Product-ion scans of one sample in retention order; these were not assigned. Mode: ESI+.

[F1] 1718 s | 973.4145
mz_array = np.array([184.028, 100.087, 185.137, 104.023, 82.942, 526.813, 658.083, 389.192, 598.564, 437.142, 467.982, 479.681, 549.915, 324.993, 677.590, 685.212, 654.934, 358.001, 117.845, 479.095, 262.207, 509.374])
intensity_array = np.array([100, 91, 24, 23, 18, 16, 14, 13, 13, 12, 12, 10, 10, 10, 10, 9, 9, 9, 9, 9, 9, 9])

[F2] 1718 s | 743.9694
mz_array = np.array([184.024, 538.917, 511.836, 496.861, 620.863, 184.990, 412.770, 454.763, 469.773, 427.893, 538.506, 399.712, 525.867, 400.945, 483.777, 400.356, 86.024, 358.953, 702.037, 427.524, 603.627, 602.735])
intensity_array = np.array([100, 31, 28, 21, 21, 15, 13, 13, 8, 7, 7, 6, 6, 5, 5, 5, 4, 4, 4, 4, 4, 3])

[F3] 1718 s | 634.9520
mz_array = np.array([550.985, 632.469, 382.975, 508.898, 425.002, 632.894, 633.324, 466.680, 467.030, 481.795, 95.087, 480.662, 109.130, 523.732, 397.331, 327.786, 507.616, 398.074, 439.687, 396.772, 467.362, 524.117])
intensity_array = np.array([100, 66, 62, 51, 31, 24, 24, 22, 21, 21, 20, 19, 17, 16, 15, 14, 14, 13, 13, 12, 11, 11])

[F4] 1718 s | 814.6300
mz_array = np.array([184.141, 184.982, 185.998, 125.102])
intensity_array = np.array([100, 33, 12, 3])

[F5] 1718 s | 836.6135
mz_array = np.array([184.066, 653.665, 777.587, 147.010, 631.636, 86.102, 185.025, 124.980, 493.309, 653.230, 652.626, 71.055])
intensity_array = np.array([100, 49, 24, 22, 16, 13, 3, 2, 2, 2, 2, 1])

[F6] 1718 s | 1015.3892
mz_array = np.array([142.038, 143.026, 144.035, 184.106, 522.440, 563.975, 957.980, 88.008, 830.532, 632.390, 874.026, 663.442, 562.869, 833.563, 311.009, 420.702, 367.290, 815.806, 146.953, 725.602, 719.945, 491.206])
intensity_array = np.array([100, 84, 30, 29, 21, 20, 16, 15, 14, 13, 12, 12, 11, 11, 11, 11, 11, 10, 10, 10, 9, 9])

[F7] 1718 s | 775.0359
mz_array = np.array([315.347, 314.368, 184.070, 509.946, 541.890, 577.939, 425.721, 467.863, 513.845, 383.840, 715.060, 604.980, 482.836, 551.923, 185.029, 355.828, 651.635, 515.016, 525.879, 440.751, 86.084, 562.929])
intensity_array = np.array([100, 56, 43, 28, 15, 14, 14, 14, 12, 11, 11, 10, 10, 7, 6, 5, 5, 4, 4, 4, 4, 4])

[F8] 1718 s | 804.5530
mz_array = np.array([621.527, 184.050, 607.470, 551.385, 495.229, 745.473, 663.505, 147.026, 86.010, 599.522, 185.046, 142.054, 489.321, 446.375, 359.170, 439.328, 71.084, 313.101, 88.104, 439.008, 124.981, 599.921])
intensity_array = np.array([100, 85, 64, 61, 46, 42, 24, 23, 18, 12, 7, 7, 4, 3, 3, 3, 3, 3, 3, 2, 2, 2])

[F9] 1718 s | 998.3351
mz_array = np.array([184.086, 124.981, 815.573, 104.055, 284.877, 85.986, 370.938, 185.043, 795.751, 879.624, 860.490, 567.708, 575.984, 355.318, 720.810, 805.629, 299.133, 425.166, 628.537, 358.959, 471.744, 183.778])
intensity_array = np.array([100, 63, 21, 19, 14, 14, 12, 10, 9, 9, 9, 8, 7, 7, 7, 7, 6, 6, 5, 5, 5, 4])

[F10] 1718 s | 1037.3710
mz_array = np.array([164.065, 896.186, 896.649, 485.474, 838.099, 413.228, 570.418, 565.012, 589.056, 168.884, 590.587, 342.905, 482.134, 314.172, 490.442, 302.242, 610.766, 182.130, 638.048, 416.735, 121.066, 946.731])
intensity_array = np.array([100, 34, 29, 16, 9, 7, 6, 6, 6, 5, 5, 5, 5, 5, 4, 4, 4, 4, 4, 4, 4, 4])

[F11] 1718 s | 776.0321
mz_array = np.array([512.870, 184.086, 470.834, 386.699, 428.724, 718.002, 608.054, 580.964, 516.758, 593.769, 545.163, 358.686, 185.043, 555.147, 544.804, 387.279, 566.882, 485.835, 146.903, 566.254, 511.796, 444.779])
intensity_array = np.array([100, 83, 80, 54, 50, 41, 40, 36, 31, 30, 29, 23, 23, 22, 21, 19, 17, 15, 14, 14, 13, 13])

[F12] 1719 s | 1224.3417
mz_array = np.array([355.029, 360.015, 357.104, 361.010, 298.993, 356.020, 301.003, 284.862, 359.199, 358.820, 166.997, 431.020, 362.060, 342.188, 286.840, 431.804, 300.354, 358.213, 299.977, 86.064, 285.908, 287.983])
intensity_array = np.array([100, 77, 53, 47, 47, 42, 41, 41, 29, 25, 24, 21, 19, 18, 18, 17, 17, 16, 16, 14, 13, 13])

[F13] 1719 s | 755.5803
mz_array = np.array([184.101, 185.049, 186.049, 570.566, 85.997, 125.013, 614.579, 70.987])
intensity_array = np.array([100, 28, 11, 9, 3, 2, 2, 1])

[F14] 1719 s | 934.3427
mz_array = np.array([315.304, 314.230, 875.364, 184.172, 314.848, 305.798, 104.114, 876.446, 205.917, 306.251, 875.957, 577.674, 264.130, 874.498, 430.673, 814.593, 508.268, 289.813, 576.840, 315.776, 620.909, 612.477])
intensity_array = np.array([100, 55, 24, 9, 6, 6, 5, 4, 4, 4, 3, 3, 3, 3, 3, 3, 2, 2, 2, 2, 2, 2])

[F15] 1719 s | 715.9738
mz_array = np.array([426.790, 510.888, 468.863, 384.741, 578.898, 606.037, 399.719, 514.992, 483.756, 542.884, 591.896, 441.657, 356.683, 564.888, 357.078, 426.001, 521.887, 400.716, 515.888, 536.895, 398.796, 467.800])
intensity_array = np.array([100, 81, 67, 62, 56, 53, 42, 25, 24, 23, 23, 22, 21, 20, 18, 15, 15, 12, 12, 11, 11, 11])

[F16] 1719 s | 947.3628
mz_array = np.array([74.973, 184.119, 315.387, 85.877, 774.319, 872.493, 666.642, 889.840, 874.562, 568.980, 239.937, 902.789, 577.721, 250.179, 603.572, 592.225, 522.824, 365.330, 723.455, 314.799, 276.330, 587.939])
intensity_array = np.array([100, 71, 33, 33, 30, 27, 25, 23, 22, 22, 21, 21, 21, 20, 19, 16, 16, 15, 15, 15, 15, 15])

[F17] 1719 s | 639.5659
mz_array = np.array([604.610, 527.354, 583.371, 339.226, 340.315, 341.294, 338.181, 97.105, 342.335, 83.016, 85.094, 67.012, 110.995, 471.373, 69.095, 71.024, 583.833, 109.113, 337.133, 267.208, 602.740, 79.082])
intensity_array = np.array([100, 64, 46, 38, 26, 25, 16, 11, 10, 9, 7, 7, 6, 6, 6, 5, 5, 5, 5, 4, 4, 3])

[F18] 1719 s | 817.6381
mz_array = np.array([184.084, 185.042, 186.065, 86.107, 187.062, 125.061])
intensity_array = np.array([100, 32, 19, 5, 2, 2])

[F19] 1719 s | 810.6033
mz_array = np.array([183.836, 126.160, 86.937, 264.307, 610.685, 793.727, 182.953, 628.640])
intensity_array = np.array([100, 13, 10, 5, 4, 3, 3, 2])

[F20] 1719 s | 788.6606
mz_array = np.array([183.960, 185.885, 524.432, 504.382, 605.627, 506.377])
intensity_array = np.array([100, 10, 3, 2, 1, 1])

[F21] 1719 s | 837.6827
mz_array = np.array([184.125, 654.593, 146.941, 778.583, 837.694, 185.058, 632.617, 86.020, 653.583, 124.982, 777.638, 655.223, 71.074])
intensity_array = np.array([100, 31, 16, 16, 14, 11, 10, 10, 4, 2, 1, 1, 1])

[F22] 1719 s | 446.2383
mz_array = np.array([99.104, 360.036, 204.071, 203.080, 204.982, 359.056, 73.002, 91.063, 185.135, 342.055, 186.136, 140.092, 139.063, 71.055, 166.900, 148.977, 57.044, 334.848, 121.057, 74.030, 102.062, 343.834])
intensity_array = np.array([100, 96, 87, 86, 42, 40, 37, 28, 27, 23, 21, 20, 19, 19, 18, 17, 15, 11, 10, 9, 9, 9])

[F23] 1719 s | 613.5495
mz_array = np.array([578.524, 339.276, 315.194, 314.243, 71.024, 338.298, 340.240, 316.286, 313.249, 501.204, 97.085, 81.064, 123.164, 557.374, 576.486, 66.998, 95.104, 121.153, 501.611, 109.102, 69.039, 381.663])
intensity_array = np.array([100, 58, 53, 44, 43, 42, 42, 29, 19, 16, 12, 12, 12, 10, 10, 10, 9, 9, 8, 8, 7, 7])

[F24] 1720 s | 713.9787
mz_array = np.array([424.847, 508.852, 466.804, 382.797, 604.006, 354.748, 439.858, 482.088, 512.865, 440.718, 540.994, 577.037, 397.989, 513.886, 589.896, 562.931, 509.218, 604.419, 423.930, 482.530, 508.491, 534.815])
intensity_array = np.array([100, 89, 61, 51, 46, 28, 24, 21, 20, 18, 18, 15, 15, 13, 13, 13, 11, 10, 9, 9, 9, 8])

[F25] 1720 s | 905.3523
mz_array = np.array([355.075, 239.049, 359.124, 184.050, 225.164, 415.047, 220.912, 429.264, 298.956, 299.328, 629.640, 86.121, 563.273, 339.187, 341.053, 440.233, 531.151, 620.229, 148.993, 610.721, 361.080, 607.243])
intensity_array = np.array([100, 81, 68, 57, 51, 36, 33, 28, 27, 24, 22, 21, 19, 19, 19, 16, 16, 15, 15, 15, 14, 14])

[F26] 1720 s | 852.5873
mz_array = np.array([184.056, 793.502, 162.988, 185.023, 186.166, 669.623, 631.475, 125.116, 104.046])
intensity_array = np.array([100, 17, 13, 10, 4, 2, 1, 1, 1])

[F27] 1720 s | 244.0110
mz_array = np.array([54.974, 159.971, 72.980, 215.994, 111.971, 188.057, 226.123, 129.962, 84.927, 131.995, 161.949, 170.018, 141.113, 97.075, 181.222, 58.043, 198.235, 80.978, 156.071, 102.977, 56.957, 71.062])
intensity_array = np.array([100, 32, 31, 11, 8, 7, 6, 6, 5, 5, 4, 4, 4, 3, 3, 3, 3, 3, 3, 3, 3, 3])

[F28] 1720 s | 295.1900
mz_array = np.array([225.036, 73.025, 91.024, 227.015, 56.983, 221.123, 249.231, 137.108, 149.042, 165.109, 203.144, 277.095, 175.051, 160.921, 133.177, 179.041, 95.097, 229.001, 151.126, 123.084, 231.153, 109.098])
intensity_array = np.array([100, 24, 24, 15, 12, 5, 3, 3, 3, 2, 2, 2, 2, 2, 2, 2, 2, 2, 2, 2, 2, 2])

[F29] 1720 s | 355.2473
mz_array = np.array([285.006, 91.040, 73.096, 57.003, 249.146, 268.941, 147.054, 277.283, 267.010, 123.104, 85.081, 267.320, 95.054, 108.957, 81.016, 83.015, 135.063, 70.987, 67.083, 149.065, 211.098, 193.021])
intensity_array = np.array([100, 67, 62, 17, 15, 14, 7, 7, 5, 5, 5, 5, 5, 4, 4, 4, 4, 4, 4, 4, 4, 3])

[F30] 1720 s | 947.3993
mz_array = np.array([183.945, 329.912, 801.535, 658.115, 751.831, 504.196, 685.941, 622.148, 734.446, 87.999, 625.499, 286.954, 289.933, 783.471, 780.516, 500.954, 332.112, 602.556, 245.243, 644.956, 328.671, 496.110])
intensity_array = np.array([100, 86, 81, 66, 50, 47, 46, 44, 40, 40, 38, 37, 37, 37, 34, 34, 32, 32, 32, 31, 29, 29])

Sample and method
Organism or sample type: Homo sapiens
MS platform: Orbitrap Eclipse
Study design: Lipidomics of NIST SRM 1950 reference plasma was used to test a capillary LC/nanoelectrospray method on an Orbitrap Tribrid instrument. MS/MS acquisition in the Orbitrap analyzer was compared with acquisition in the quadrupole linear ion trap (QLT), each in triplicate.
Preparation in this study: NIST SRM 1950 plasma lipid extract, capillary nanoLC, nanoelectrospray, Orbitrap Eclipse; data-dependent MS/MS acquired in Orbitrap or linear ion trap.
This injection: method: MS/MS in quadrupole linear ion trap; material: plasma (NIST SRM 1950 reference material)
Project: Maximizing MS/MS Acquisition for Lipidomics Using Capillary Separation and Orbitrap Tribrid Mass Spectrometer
